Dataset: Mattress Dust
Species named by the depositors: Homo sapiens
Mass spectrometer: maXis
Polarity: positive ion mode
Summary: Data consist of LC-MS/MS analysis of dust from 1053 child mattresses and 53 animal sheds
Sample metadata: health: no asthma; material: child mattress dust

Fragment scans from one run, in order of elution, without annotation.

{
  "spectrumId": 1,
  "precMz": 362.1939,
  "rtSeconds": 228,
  "ions": [[362.1922,999],[359.6901,338],[188.9179,284]]
}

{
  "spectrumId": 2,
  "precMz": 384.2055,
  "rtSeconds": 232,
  "ions": [[384.2027,999],[384.7018,287]]
}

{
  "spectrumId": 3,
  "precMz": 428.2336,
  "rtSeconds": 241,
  "ions": [[428.2314,999],[240.1144,102],[177.1142,80],[425.7317,65],[426.2241,64],[425.2233,63],[277.0998,62]]
}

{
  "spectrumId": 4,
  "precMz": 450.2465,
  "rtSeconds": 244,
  "ions": [[450.2439,999],[447.7399,68],[196.0824,42]]
}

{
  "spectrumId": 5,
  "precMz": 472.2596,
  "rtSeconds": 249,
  "ions": [[472.2571,999],[469.2523,88],[469.7514,57],[133.0862,50],[177.1132,46]]
}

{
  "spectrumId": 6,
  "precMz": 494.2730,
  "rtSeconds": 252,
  "ions": [[494.2707,999],[491.2654,101],[491.7608,73],[144.0780,48],[133.0859,41],[177.1086,31]]
}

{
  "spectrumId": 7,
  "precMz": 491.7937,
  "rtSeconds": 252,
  "ions": [[177.1096,999],[174.0688,682]]
}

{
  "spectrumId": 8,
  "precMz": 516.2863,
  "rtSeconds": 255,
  "ions": [[516.2808,999],[513.7834,54],[513.2743,43],[166.0907,32]]
}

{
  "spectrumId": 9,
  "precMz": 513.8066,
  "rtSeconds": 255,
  "ions": [[491.2575,999],[166.0903,919],[133.0844,716],[512.2551,699],[177.1106,624]]
}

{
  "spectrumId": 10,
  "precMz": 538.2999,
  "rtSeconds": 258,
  "ions": [[538.2935,999],[535.7896,63],[133.0834,44]]
}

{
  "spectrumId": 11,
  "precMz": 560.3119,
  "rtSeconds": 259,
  "ions": [[560.3101,999],[144.0759,58],[557.3009,52],[177.1097,34]]
}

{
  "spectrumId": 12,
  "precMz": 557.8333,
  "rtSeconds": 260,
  "ions": [[133.0822,999],[177.1123,559]]
}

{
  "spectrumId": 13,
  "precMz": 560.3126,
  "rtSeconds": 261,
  "ions": [[560.3109,999],[557.3044,78]]
}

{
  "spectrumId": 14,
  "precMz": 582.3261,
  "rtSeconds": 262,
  "ions": [[582.3237,999],[166.0890,45],[579.3173,36],[579.8176,36]]
}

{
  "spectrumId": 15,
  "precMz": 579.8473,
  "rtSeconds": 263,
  "ions": [[144.0760,999],[133.0849,894],[166.0881,806],[177.1146,707],[578.2953,683]]
}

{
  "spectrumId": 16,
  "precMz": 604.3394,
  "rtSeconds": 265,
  "ions": [[604.3380,999],[188.1033,57],[601.3370,51]]
}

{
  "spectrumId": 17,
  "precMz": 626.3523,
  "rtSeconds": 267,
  "ions": [[626.3469,999],[177.1095,92],[166.0886,73],[133.0838,63],[623.3592,42]]
}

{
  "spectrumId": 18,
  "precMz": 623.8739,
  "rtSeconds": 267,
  "ions": [[622.0413,999],[133.0839,978],[622.3054,929],[166.0865,773],[188.0978,746]]
}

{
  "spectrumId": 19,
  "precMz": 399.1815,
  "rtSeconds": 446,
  "ions": [[281.2466,999],[399.1776,433],[142.9370,161],[282.2498,140],[135.1153,59],[319.2181,55],[283.2662,43],[357.1480,42]]
}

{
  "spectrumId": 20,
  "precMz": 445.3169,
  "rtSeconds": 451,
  "ions": [[443.2057,999],[142.9375,203],[445.3131,185],[383.1549,55],[364.2440,48],[365.1451,45],[420.1807,34],[363.2472,32],[287.1929,31],[419.1799,29],[392.1610,29]]
}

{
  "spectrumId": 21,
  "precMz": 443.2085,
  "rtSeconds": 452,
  "ions": [[443.2052,999],[142.9380,260],[363.2446,64],[195.0598,35],[401.1582,34],[193.0646,30],[441.3195,23],[365.1419,21],[275.1940,20]]
}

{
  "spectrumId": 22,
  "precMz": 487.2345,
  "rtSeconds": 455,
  "ions": [[487.2317,999],[419.1782,234],[383.1558,127],[401.1650,115],[437.1944,106],[367.2835,95],[142.9392,92],[407.2739,69],[365.1459,61],[420.1785,49],[402.1715,48],[384.1602,38],[438.1928,26],[195.0640,24]]
}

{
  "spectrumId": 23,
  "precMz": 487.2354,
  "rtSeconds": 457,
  "ions": [[487.2322,999],[419.1757,511],[383.1545,229],[365.1459,227],[401.1666,186],[437.1875,134],[142.9388,115],[420.1828,100],[366.1490,68],[402.1616,68],[367.2802,64],[438.1871,60],[421.1774,47],[384.1573,41]]
}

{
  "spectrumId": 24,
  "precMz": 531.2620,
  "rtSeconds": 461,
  "ions": [[531.2552,999],[411.3046,69],[142.9363,60],[451.3009,43]]
}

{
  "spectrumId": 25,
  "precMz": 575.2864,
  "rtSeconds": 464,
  "ions": [[575.2823,999],[455.3342,133],[495.3324,63]]
}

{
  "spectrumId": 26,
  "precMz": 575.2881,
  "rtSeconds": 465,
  "ions": [[575.2836,999],[455.3341,186],[495.3311,46],[471.3224,36],[496.3321,28],[456.3443,28],[133.0926,23]]
}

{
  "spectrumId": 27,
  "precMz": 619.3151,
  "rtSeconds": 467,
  "ions": [[619.3092,999],[499.3626,52],[500.3663,49],[188.0984,23]]
}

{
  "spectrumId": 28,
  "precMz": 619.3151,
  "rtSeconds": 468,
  "ions": [[619.3112,999],[499.3623,67],[500.3610,17],[539.3505,10],[177.0475,8],[540.3508,7],[309.1257,6],[501.3777,6]]
}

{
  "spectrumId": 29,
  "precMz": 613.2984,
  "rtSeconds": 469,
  "ions": [[613.2905,999],[533.3376,331],[489.3128,136],[233.0714,126],[277.0945,97],[534.3393,60],[259.0817,57],[251.0808,53],[535.3350,48],[446.2720,46]]
}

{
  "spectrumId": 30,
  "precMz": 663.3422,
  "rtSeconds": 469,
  "ions": [[663.3369,999],[543.3829,47],[544.3834,20],[661.0820,14],[563.4172,11],[661.3864,10]]
}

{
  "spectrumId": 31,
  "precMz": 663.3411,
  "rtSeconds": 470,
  "ions": [[663.3340,999],[543.3872,38],[661.3869,23],[193.0462,10],[544.3876,10],[371.1597,7]]
}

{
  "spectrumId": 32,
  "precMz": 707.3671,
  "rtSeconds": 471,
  "ions": [[707.3588,999],[705.4229,117],[606.4176,62],[587.4146,47],[588.4122,37]]
}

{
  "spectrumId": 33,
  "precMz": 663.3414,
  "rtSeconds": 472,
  "ions": [[663.3365,999],[543.3853,46],[661.3960,34],[544.3868,32],[371.1634,13]]
}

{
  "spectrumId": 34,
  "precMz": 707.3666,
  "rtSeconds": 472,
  "ions": [[707.3592,999],[705.4211,122],[587.4146,58],[605.4205,35]]
}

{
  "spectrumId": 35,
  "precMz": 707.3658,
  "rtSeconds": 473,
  "ions": [[707.3629,999],[705.4210,76],[587.4130,48],[605.4163,18],[606.4199,17]]
}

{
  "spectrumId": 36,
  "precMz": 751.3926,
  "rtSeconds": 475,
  "ions": [[751.3889,999],[651.4484,37],[631.4373,34]]
}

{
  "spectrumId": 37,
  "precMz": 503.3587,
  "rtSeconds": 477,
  "ions": [[503.3549,999],[433.1931,71],[451.2080,47],[379.1628,39]]
}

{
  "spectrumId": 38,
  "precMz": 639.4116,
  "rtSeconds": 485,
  "ions": [[639.4088,999],[199.0942,31]]
}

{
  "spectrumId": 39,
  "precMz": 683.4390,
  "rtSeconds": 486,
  "ions": [[683.4347,999],[248.2056,17]]
}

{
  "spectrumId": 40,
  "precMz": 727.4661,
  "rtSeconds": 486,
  "ions": [[727.4602,999]]
}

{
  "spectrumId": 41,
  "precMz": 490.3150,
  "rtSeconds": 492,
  "ions": [[490.3113,999],[487.8104,58],[487.3025,53],[487.3579,45],[488.3645,31],[177.1098,29],[133.0860,28],[333.1867,26]]
}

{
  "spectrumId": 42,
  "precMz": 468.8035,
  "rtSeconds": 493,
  "ions": [[468.8001,999],[465.7920,147],[385.1738,72]]
}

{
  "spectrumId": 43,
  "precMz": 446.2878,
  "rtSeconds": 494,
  "ions": [[446.2837,999],[443.7774,107],[443.3352,93],[333.1844,86],[133.0860,72],[277.0955,72],[377.2100,65],[189.0405,56],[363.1825,55],[444.3442,54]]
}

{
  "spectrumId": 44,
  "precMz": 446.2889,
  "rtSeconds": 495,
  "ions": [[446.2832,999],[443.3301,136],[444.3351,117],[443.7787,108],[133.0852,75],[443.2749,69]]
}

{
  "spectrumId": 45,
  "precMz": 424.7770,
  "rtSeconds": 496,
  "ions": [[309.2787,999],[424.7725,81],[385.1755,81],[383.1808,42]]
}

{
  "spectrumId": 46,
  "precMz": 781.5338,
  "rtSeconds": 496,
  "ions": [[781.5281,999],[781.3591,13]]
}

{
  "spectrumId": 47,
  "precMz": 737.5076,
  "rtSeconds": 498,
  "ions": [[737.5024,999]]
}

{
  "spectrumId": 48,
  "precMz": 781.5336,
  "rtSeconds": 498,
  "ions": [[781.5283,999]]
}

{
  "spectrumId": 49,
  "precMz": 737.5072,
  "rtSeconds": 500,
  "ions": [[737.5028,999]]
}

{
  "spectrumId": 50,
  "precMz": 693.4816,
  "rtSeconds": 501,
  "ions": [[693.4771,999]]
}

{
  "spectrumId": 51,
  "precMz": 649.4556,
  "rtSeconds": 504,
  "ions": [[649.4513,999],[533.3473,18]]
}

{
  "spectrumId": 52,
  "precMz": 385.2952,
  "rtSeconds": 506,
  "ions": [[385.2919,999],[324.3257,743],[325.3283,192],[297.2840,52],[383.4035,39],[326.3299,27]]
}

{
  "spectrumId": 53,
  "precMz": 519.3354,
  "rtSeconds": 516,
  "ions": [[519.3322,999],[517.3718,581],[359.2083,117],[516.8356,75]]
}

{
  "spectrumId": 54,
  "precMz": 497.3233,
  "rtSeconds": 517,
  "ions": [[497.3195,999],[494.8075,71],[333.1903,62],[133.0855,61],[177.1106,54]]
}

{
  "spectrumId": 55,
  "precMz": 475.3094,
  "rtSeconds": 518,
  "ions": [[475.3055,999],[473.3443,535],[472.2866,82],[357.2098,71],[311.2957,67],[472.8064,64]]
}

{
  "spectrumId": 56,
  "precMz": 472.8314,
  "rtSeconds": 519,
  "ions": [[471.2364,999],[142.9359,172],[311.2965,82],[391.2763,45],[133.0852,36],[289.1585,33]]
}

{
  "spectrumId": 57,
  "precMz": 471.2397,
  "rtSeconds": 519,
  "ions": [[471.2354,999],[142.9393,167],[391.2751,83],[144.0792,66],[311.2939,41],[177.1093,37],[289.1615,35]]
}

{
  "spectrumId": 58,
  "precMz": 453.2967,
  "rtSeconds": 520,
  "ions": [[453.2957,999],[370.2938,152],[371.3065,144],[369.2944,138],[144.0743,109]]
}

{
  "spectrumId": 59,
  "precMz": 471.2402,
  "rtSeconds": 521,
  "ions": [[471.2364,999],[142.9384,183],[391.2808,60],[311.2944,51]]
}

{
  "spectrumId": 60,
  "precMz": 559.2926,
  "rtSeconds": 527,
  "ions": [[559.2903,999],[439.3359,55],[479.3323,39],[142.9384,26]]
}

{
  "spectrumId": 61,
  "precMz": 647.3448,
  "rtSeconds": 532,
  "ions": [[647.3408,999],[177.1132,38]]
}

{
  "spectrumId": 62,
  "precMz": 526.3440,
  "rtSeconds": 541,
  "ions": [[526.3389,999],[221.1351,52],[133.0839,39],[144.0755,35],[524.3060,27]]
}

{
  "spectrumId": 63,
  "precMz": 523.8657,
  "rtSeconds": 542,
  "ions": [[133.0849,999]]
}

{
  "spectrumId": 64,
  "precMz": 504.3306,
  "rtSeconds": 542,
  "ions": [[504.3273,999],[501.3279,76],[166.0901,49],[221.1388,47],[133.0845,39],[333.1869,39],[502.3228,35],[501.8167,32],[177.1122,31],[457.3004,29]]
}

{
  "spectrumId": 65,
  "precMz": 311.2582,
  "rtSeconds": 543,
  "ions": [[311.2576,999]]
}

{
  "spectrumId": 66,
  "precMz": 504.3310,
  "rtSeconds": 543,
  "ions": [[504.3267,999],[501.8156,60],[377.2132,36],[144.0763,35],[177.1080,34],[501.3229,27],[133.0839,25],[188.1027,23],[166.0874,22],[333.1916,21]]
}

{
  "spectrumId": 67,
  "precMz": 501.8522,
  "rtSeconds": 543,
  "ions": [[377.2135,999],[333.1934,867],[144.0767,699],[177.1118,674],[481.2668,567],[188.1056,500],[221.1378,457],[287.1424,450],[437.2372,400]]
}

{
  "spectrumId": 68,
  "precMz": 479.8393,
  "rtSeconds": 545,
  "ions": [[177.1106,999],[333.1856,772],[377.2162,627],[133.0862,622],[144.0773,615],[166.0867,544]]
}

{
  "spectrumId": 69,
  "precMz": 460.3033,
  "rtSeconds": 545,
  "ions": [[460.2999,999],[289.1589,67],[177.1160,63],[457.8006,62]]
}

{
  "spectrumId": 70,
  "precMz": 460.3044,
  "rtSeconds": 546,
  "ions": [[460.3008,999],[457.7921,92],[457.2839,49],[133.0871,39],[458.2985,32]]
}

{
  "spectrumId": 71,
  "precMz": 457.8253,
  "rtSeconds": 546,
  "ions": [[177.1152,999],[233.0680,787],[377.2143,752],[435.2826,637]]
}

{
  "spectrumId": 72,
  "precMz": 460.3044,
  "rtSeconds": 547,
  "ions": [[460.3011,999],[457.2900,188],[144.0722,126]]
}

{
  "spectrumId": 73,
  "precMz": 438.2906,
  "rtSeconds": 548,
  "ions": [[438.2850,999],[435.2713,135],[435.7750,121]]
}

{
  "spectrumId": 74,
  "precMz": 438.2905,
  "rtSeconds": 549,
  "ions": [[438.2851,999],[435.2753,145]]
}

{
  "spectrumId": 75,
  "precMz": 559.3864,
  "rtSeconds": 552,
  "ions": [[559.3832,999],[559.8304,17],[559.5068,17]]
}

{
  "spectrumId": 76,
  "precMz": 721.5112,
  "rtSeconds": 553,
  "ions": [[721.5079,999]]
}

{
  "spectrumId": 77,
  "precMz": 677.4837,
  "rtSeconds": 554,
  "ions": [[677.4814,999]]
}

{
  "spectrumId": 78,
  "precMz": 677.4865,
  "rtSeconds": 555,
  "ions": [[677.4830,999],[677.3807,5]]
}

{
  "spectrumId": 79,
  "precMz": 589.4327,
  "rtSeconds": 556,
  "ions": [[589.4301,999],[369.2427,12]]
}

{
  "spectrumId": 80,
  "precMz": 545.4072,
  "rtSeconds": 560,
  "ions": [[545.4025,999]]
}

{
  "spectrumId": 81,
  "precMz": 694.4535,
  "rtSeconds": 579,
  "ions": [[694.4463,999],[691.4944,744],[692.5012,415],[144.0729,75],[133.0880,73],[166.0908,57],[221.1367,52],[210.1192,51],[691.9438,51],[377.2165,50]]
}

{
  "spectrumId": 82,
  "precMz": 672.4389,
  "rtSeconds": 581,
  "ions": [[672.4339,999],[144.0746,89],[166.0916,47],[117.0943,39],[210.1170,30]]
}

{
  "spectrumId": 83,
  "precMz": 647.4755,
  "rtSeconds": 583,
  "ions": [[647.4692,999],[133.0859,79],[144.0749,61],[166.0909,58],[177.1092,49],[377.2194,44],[188.1007,37],[132.0731,26]]
}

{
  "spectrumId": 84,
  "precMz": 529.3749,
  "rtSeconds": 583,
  "ions": [[529.3691,999],[449.2234,53]]
}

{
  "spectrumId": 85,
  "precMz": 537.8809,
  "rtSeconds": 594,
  "ions": [[133.0856,999],[177.1118,933],[144.0757,699],[199.1265,591]]
}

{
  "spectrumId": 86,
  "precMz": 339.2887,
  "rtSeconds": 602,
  "ions": [[339.2837,999]]
}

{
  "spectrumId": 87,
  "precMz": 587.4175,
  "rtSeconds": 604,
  "ions": [[587.4139,999],[585.3776,27]]
}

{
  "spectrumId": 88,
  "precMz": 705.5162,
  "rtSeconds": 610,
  "ions": [[705.5109,999]]
}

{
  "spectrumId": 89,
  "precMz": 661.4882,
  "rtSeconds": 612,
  "ions": [[661.4864,999],[659.4771,20]]
}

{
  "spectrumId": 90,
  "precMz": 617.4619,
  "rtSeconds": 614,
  "ions": [[617.4578,999],[615.4366,18]]
}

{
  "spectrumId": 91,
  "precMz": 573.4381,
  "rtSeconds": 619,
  "ions": [[573.4320,999],[571.4209,35]]
}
